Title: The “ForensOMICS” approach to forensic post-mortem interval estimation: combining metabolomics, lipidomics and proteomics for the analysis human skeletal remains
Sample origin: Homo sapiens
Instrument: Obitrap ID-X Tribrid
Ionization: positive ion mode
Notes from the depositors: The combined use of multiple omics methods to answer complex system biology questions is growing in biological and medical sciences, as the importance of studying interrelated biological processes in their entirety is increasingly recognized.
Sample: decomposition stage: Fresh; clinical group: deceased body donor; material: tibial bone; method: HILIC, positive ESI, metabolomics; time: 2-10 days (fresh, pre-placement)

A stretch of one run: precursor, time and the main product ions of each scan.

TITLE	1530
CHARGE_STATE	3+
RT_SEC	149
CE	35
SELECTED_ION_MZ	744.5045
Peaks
173.4580 48
173.4653 25
177.1117 91
221.1388 29
235.4799 24
270.1649 25
298.1609 25
421.7318 29
460.8703 24
509.6322 28
586.5490 28
727.5548 100
757.9006 32
1270.2385 28
END

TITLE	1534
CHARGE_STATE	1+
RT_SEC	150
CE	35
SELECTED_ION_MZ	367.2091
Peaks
70.0648 4
99.0172 3
367.2089 100
END

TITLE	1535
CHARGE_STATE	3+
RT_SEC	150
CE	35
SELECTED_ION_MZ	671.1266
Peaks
158.4116 14
159.2629 15
173.4592 100
177.1118 30
192.4755 16
363.7037 17
683.3483 23
1841.7910 19
END

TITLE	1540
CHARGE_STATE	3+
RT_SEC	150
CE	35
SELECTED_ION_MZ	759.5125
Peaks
173.4631 100
177.1118 30
216.1693 14
221.1380 11
222.1767 13
237.0663 12
282.9596 12
335.4524 11
419.1835 12
482.8587 14
753.8327 14
1877.9524 14
END

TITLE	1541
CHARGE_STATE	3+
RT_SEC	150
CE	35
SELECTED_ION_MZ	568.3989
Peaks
147.3446 35
147.3543 58
147.3623 68
147.3716 42
173.4557 33
173.4628 62
177.1116 86
221.1368 32
222.0629 32
276.6855 32
551.4502 100
740.4543 39
761.4474 33
1497.2089 36
END

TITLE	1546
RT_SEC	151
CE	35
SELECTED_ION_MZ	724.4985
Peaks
87.0442 49
89.0599 100
117.0910 30
133.0810 23
133.0864 81
177.1125 27
187.8368 21
199.1259 29
253.9891 22
254.8728 23
263.2475 20
274.8180 21
460.7961 22
536.9641 21
END

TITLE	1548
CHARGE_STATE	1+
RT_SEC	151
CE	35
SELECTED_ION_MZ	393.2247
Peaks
96.5456 6
98.6307 5
98.6917 5
109.7835 5
120.0801 8
132.7700 5
173.4593 22
178.2732 5
235.7161 5
375.2139 16
393.2242 100
END

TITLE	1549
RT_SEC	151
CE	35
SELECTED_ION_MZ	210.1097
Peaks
164.1064 53
169.0569 42
205.7960 44
210.1106 100
END

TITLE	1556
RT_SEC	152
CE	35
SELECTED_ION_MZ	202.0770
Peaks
58.0648 4
67.8993 3
68.0020 4
149.8519 3
172.9007 3
202.0771 100
END

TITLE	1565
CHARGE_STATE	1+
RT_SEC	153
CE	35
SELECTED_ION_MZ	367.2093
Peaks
94.1274 3
309.2570 2
349.1971 8
367.2083 100
END

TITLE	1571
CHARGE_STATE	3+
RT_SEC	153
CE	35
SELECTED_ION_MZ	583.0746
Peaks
153.9998 10
173.4574 100
173.4669 39
177.1118 18
221.1373 22
231.3421 14
283.2830 16
538.5389 19
717.6395 14
1198.3027 16
END

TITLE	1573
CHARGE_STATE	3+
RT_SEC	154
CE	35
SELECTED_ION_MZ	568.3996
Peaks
173.4642 100
177.1117 66
206.2275 26
218.5278 27
226.8492 25
227.9979 29
282.2944 31
295.2318 26
432.5717 32
551.4519 82
627.7601 32
631.5795 45
712.9063 29
1054.1029 34
END

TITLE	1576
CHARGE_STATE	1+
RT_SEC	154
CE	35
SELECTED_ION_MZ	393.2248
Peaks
74.0512 6
76.9293 5
89.0594 8
110.1163 5
113.1326 5
117.1391 5
120.0803 11
171.0350 5
375.2123 11
393.2243 100
END

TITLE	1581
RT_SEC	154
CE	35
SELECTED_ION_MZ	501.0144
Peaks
88.0212 43
116.0523 100
174.9705 36
175.1325 46
327.0522 35
463.9382 44
489.2300 41
END

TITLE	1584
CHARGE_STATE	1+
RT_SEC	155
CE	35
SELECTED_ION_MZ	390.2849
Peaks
89.9469 51
98.0592 57
114.0905 72
120.0802 55
126.0215 100
147.1885 53
229.9518 49
241.8439 55
259.9745 56
327.3121 55
331.6963 57
END

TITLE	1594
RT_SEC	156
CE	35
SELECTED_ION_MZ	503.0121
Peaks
73.0280 44
86.0960 100
89.0592 41
132.0648 32
133.0852 39
143.1376 33
207.8904 39
365.8271 34
END

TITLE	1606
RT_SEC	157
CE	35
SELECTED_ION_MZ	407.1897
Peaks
67.0539 16
81.0692 18
87.0768 17
120.0802 24
143.0852 16
150.1208 14
161.9838 14
357.2787 17
371.1838 23
407.1893 100
END

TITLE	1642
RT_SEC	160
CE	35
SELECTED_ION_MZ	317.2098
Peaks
59.0601 94
67.0539 59
72.0806 69
75.9225 58
86.0960 92
87.0994 72
112.8392 54
127.0354 55
232.2586 57
233.9492 58
270.7596 55
299.1786 100
END

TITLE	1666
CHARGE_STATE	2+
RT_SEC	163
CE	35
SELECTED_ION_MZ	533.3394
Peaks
102.0670 10
131.0695 7
133.0853 100
177.1115 52
199.1245 18
221.1376 35
243.1505 12
283.1740 8
353.2163 8
516.3127 8
723.4358 7
784.4862 8
811.4877 8
828.5143 9
END

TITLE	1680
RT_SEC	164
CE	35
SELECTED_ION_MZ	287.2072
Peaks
92.9329 26
98.0596 72
126.0546 40
128.0699 46
197.1281 100
END

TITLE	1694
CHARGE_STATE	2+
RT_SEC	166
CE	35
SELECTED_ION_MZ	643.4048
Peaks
133.0853 100
173.4586 7
177.1114 46
199.1246 15
221.1376 28
229.6511 7
243.1506 9
397.2420 7
634.8923 8
635.3923 10
916.5661 7
960.5881 11
1004.6168 9
1092.6764 7
END

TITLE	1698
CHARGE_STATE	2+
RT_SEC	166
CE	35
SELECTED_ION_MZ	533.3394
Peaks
102.0670 10
133.0853 100
134.0887 6
155.0983 8
173.4587 33
173.4681 9
177.1114 50
199.1245 15
221.1375 32
243.1508 10
723.4373 6
740.4656 7
767.4602 9
828.5127 7
END

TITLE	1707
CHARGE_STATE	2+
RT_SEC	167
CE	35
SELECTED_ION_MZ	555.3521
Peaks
133.0853 100
147.3437 10
147.3530 9
147.3630 14
147.3721 11
173.4606 19
175.0960 8
177.1115 44
199.1240 12
221.1373 25
221.6392 13
243.1504 12
353.2159 10
784.4870 13
END

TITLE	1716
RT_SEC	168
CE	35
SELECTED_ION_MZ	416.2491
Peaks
72.0806 82
89.0593 59
96.0242 43
107.1010 40
161.0915 52
185.0915 77
228.0972 80
256.1285 100
347.1674 47
END

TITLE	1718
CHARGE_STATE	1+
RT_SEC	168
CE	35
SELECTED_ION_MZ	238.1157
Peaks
57.0322 5
79.0117 6
136.9985 5
161.1106 5
181.0968 5
220.1325 15
238.1155 100
END

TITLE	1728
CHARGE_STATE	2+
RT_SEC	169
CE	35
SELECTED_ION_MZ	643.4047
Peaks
131.0697 10
133.0853 100
173.4630 21
177.1114 48
199.1247 22
221.1375 27
265.1630 9
283.1743 9
309.1885 11
353.2159 10
784.4843 10
785.4894 9
943.5666 10
1004.6161 10
END

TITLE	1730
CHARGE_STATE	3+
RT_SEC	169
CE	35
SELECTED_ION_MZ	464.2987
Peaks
133.0853 100
147.3555 6
147.3648 7
155.0984 7
173.4601 10
177.1115 45
195.1219 7
199.1248 16
221.1375 34
243.1508 11
265.1633 6
283.1740 6
447.4029 21
547.3288 6
END

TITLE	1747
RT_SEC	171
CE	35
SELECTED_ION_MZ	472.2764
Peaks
71.0306 64
86.0961 100
87.0435 57
221.9560 59
318.3761 65
391.9075 69
458.3243 67
END

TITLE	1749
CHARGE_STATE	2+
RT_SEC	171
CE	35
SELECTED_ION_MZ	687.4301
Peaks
130.0845 7
133.0854 40
135.7347 6
136.5117 7
168.9460 7
173.4604 100
177.1113 20
331.2897 8
381.2066 8
458.5010 7
465.7905 7
534.9263 8
658.8340 8
END

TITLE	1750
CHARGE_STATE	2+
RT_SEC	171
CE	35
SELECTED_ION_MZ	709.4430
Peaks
133.0854 100
173.4624 40
175.0959 12
177.1114 37
199.1249 15
202.5217 11
221.1375 35
229.6506 20
234.0057 13
263.4527 13
333.8703 13
353.2160 15
556.3621 13
1180.7190 17
END

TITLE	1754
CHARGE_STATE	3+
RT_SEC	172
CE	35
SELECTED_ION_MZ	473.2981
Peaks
126.6024 16
131.4531 17
133.0846 21
150.7489 16
168.8387 18
173.4566 100
173.4663 63
199.2038 17
217.6821 20
358.6607 19
398.7122 19
710.3260 20
1016.6287 26
1045.3873 24
END

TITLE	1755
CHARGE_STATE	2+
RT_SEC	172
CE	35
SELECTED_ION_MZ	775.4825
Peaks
133.0854 100
173.4635 25
177.1116 51
193.2795 9
199.1251 15
202.9384 8
221.1375 21
228.6426 9
265.1643 12
367.2484 10
397.2432 11
471.5846 9
505.3106 8
1083.0609 9
END

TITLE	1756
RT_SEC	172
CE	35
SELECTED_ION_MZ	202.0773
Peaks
64.0675 3
97.9349 3
103.0861 15
159.1557 4
183.0461 3
184.1076 9
202.0771 100
END

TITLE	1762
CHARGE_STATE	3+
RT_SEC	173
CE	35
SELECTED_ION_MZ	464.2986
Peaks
133.0853 100
147.3423 16
147.3526 19
147.3623 20
147.3714 16
155.0983 14
173.4591 21
177.1114 47
199.1245 13
221.1381 23
303.5753 12
355.5528 12
447.4043 47
650.9104 12
END

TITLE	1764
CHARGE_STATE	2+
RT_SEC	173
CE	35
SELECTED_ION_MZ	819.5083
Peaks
152.3683 5
163.7307 5
173.4608 100
177.1114 14
194.9421 6
227.4968 6
243.3353 5
428.2531 8
821.5881 28
949.7144 8
1022.5389 7
1115.3385 8
1296.7670 7
1583.9263 8
END

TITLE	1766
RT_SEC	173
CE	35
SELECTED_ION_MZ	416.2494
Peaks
66.9406 67
89.0593 100
148.0301 61
154.8241 64
173.9585 57
245.9141 72
311.2874 63
343.0464 70
358.6604 76
END

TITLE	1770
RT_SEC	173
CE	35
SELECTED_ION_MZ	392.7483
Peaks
89.0594 100
123.0802 47
128.9911 54
133.0851 58
238.9887 58
318.9753 59
371.7137 59
END

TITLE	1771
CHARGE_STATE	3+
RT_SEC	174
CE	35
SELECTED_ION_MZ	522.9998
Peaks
131.0697 9
133.0854 100
173.4634 18
175.0956 6
177.1114 48
178.1150 9
199.1245 18
207.6381 6
221.1376 32
221.6390 10
229.6511 6
243.1512 13
265.1638 8
353.2155 9
END

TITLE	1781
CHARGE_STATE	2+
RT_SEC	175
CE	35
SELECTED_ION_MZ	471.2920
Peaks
173.4606 100
227.1382 34
256.3976 11
284.1595 51
285.1636 13
291.1673 10
304.0319 11
355.1978 14
356.2014 24
412.1171 13
539.5963 13
823.5601 12
881.3313 14
894.6293 14
END

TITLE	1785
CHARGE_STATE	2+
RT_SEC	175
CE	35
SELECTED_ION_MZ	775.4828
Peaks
133.0854 100
173.4570 13
175.0958 8
177.1115 44
199.1246 12
221.1377 18
229.6510 10
265.1631 7
353.2162 9
767.4705 13
1048.6431 7
1092.6725 7
1180.7245 9
1225.7548 7
END

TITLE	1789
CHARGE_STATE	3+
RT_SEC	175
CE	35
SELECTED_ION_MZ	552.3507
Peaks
147.3474 19
147.3567 23
147.3655 22
155.0981 22
173.4593 23
177.1115 100
199.1245 30
199.6267 21
221.1377 47
243.1507 26
265.1642 26
536.4579 20
627.2233 17
1416.2601 20
END

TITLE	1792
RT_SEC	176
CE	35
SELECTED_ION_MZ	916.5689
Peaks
95.9655 49
97.0499 46
304.3592 82
488.8688 83
520.0348 82
556.7705 83
641.5338 100
888.1236 85
END

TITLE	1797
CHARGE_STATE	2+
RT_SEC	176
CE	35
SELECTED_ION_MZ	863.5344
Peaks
173.4598 100
177.1119 46
221.1374 30
280.4621 17
310.3618 18
364.8286 17
431.2303 18
446.2849 17
619.1102 18
855.5131 23
863.5310 22
1014.7020 19
1218.6229 24
1651.7192 21
END

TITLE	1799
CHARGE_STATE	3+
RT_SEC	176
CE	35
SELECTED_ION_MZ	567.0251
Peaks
173.4610 100
177.1116 21
180.2161 15
217.2982 16
218.3573 16
231.8044 15
234.2891 16
260.5057 15
280.3070 16
281.2130 16
374.1826 18
535.2512 17
921.4768 17
1311.3602 18
END

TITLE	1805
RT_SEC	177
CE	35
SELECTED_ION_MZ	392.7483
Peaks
73.0281 70
89.0593 100
125.1172 76
153.8839 65
310.2613 66
END

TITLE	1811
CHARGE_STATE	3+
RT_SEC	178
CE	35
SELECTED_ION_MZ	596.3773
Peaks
155.0983 13
173.4591 43
177.1115 100
199.1243 29
221.1376 77
229.6512 22
243.1506 28
265.1634 19
353.2160 18
579.4814 26
731.4549 13
784.4972 16
828.5126 15
1631.8940 14
END

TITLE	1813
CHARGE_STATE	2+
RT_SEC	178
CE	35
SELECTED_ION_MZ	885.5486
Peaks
147.3442 27
147.3620 32
147.3707 38
147.3795 27
173.4612 40
177.1114 100
199.1247 25
221.1377 96
251.6636 27
309.1897 26
353.2164 32
877.5436 30
1312.7930 27
1356.8270 41
END

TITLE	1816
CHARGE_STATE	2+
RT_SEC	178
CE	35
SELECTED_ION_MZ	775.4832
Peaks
133.0854 93
173.4508 21
173.4626 100
173.4738 15
177.1113 28
199.1242 14
207.6382 11
221.1373 26
229.6510 15
355.0700 14
371.1048 14
397.2419 13
767.2556 12
1362.4297 12
END

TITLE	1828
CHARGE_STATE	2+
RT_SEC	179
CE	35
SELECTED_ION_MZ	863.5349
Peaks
173.4544 50
173.4650 100
175.0962 16
177.1113 65
199.1245 17
221.1375 34
855.5194 20
863.5449 30
1224.7278 13
1269.2190 13
1269.7808 16
1401.8448 15
1486.1956 13
1600.0175 13
END

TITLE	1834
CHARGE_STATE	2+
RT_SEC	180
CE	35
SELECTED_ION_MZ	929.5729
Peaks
173.4623 100
177.1112 13
251.6638 7
282.5042 7
302.8411 7
333.8205 7
401.2041 7
404.1383 6
420.0314 7
446.7969 7
533.9395 7
929.5695 14
1400.8429 7
1505.0126 6
END

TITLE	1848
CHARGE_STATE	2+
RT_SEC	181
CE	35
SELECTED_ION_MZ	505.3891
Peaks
133.0854 96
147.3396 17
147.3503 14
147.3596 18
147.3693 17
173.4632 17
177.1115 28
221.1378 18
264.1311 100
265.1347 16
362.2220 27
489.2900 51
547.3315 14
647.8675 15
END

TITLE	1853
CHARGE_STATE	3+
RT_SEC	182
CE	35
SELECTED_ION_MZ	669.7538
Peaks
173.4564 90
173.4656 76
177.1115 97
199.1246 35
221.1373 100
243.1498 39
251.6636 26
288.2564 29
383.0250 26
397.2383 27
794.6431 31
872.5258 30
1345.0298 27
1917.1080 49
END

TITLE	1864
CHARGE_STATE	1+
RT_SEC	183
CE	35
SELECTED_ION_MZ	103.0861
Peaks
86.0597 100
END

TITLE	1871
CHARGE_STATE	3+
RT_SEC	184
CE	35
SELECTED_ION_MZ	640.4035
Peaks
170.4445 34
173.4630 100
177.1115 75
199.1249 95
221.1376 57
226.1798 36
291.6803 36
400.1522 53
444.5005 38
552.6016 43
623.5074 68
819.5030 45
843.3062 44
1254.9036 52
END

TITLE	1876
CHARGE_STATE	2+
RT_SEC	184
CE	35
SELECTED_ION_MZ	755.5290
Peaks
133.0852 29
173.4591 100
177.1116 9
232.8125 8
426.8124 9
443.3577 9
454.1217 8
481.7565 9
616.2189 8
695.8947 9
770.1859 8
851.7156 9
1091.8341 10
1122.6381 12
END

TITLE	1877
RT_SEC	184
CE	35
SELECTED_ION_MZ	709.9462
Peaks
84.9027 8
87.0443 29
89.0599 100
103.0389 11
133.0863 66
177.1126 38
199.1263 11
221.1389 14
496.2705 16
516.5567 7
569.2717 8
604.7701 8
608.3949 12
664.4589 21
END

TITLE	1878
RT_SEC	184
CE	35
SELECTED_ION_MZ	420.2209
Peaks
76.0395 2
89.0593 4
106.9922 2
149.0226 2
173.9226 2
236.1356 4
356.8413 2
375.1999 5
402.2099 2
420.2210 100
END

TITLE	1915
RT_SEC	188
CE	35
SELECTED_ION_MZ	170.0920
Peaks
52.9725 46
70.0649 56
78.0536 41
82.0646 48
86.0596 51
91.9678 41
93.0568 100
100.0751 59
100.1115 77
152.0702 56
170.0958 84
END

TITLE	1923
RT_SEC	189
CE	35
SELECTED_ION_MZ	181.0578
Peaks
181.0578 100
181.0962 22
181.1332 22
181.1689 14
END

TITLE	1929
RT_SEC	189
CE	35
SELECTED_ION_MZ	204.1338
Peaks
59.9300 41
65.9520 30
75.9248 34
98.0596 49
116.9511 76
122.8884 27
149.8683 28
159.0763 29
180.9545 25
204.1376 100
END
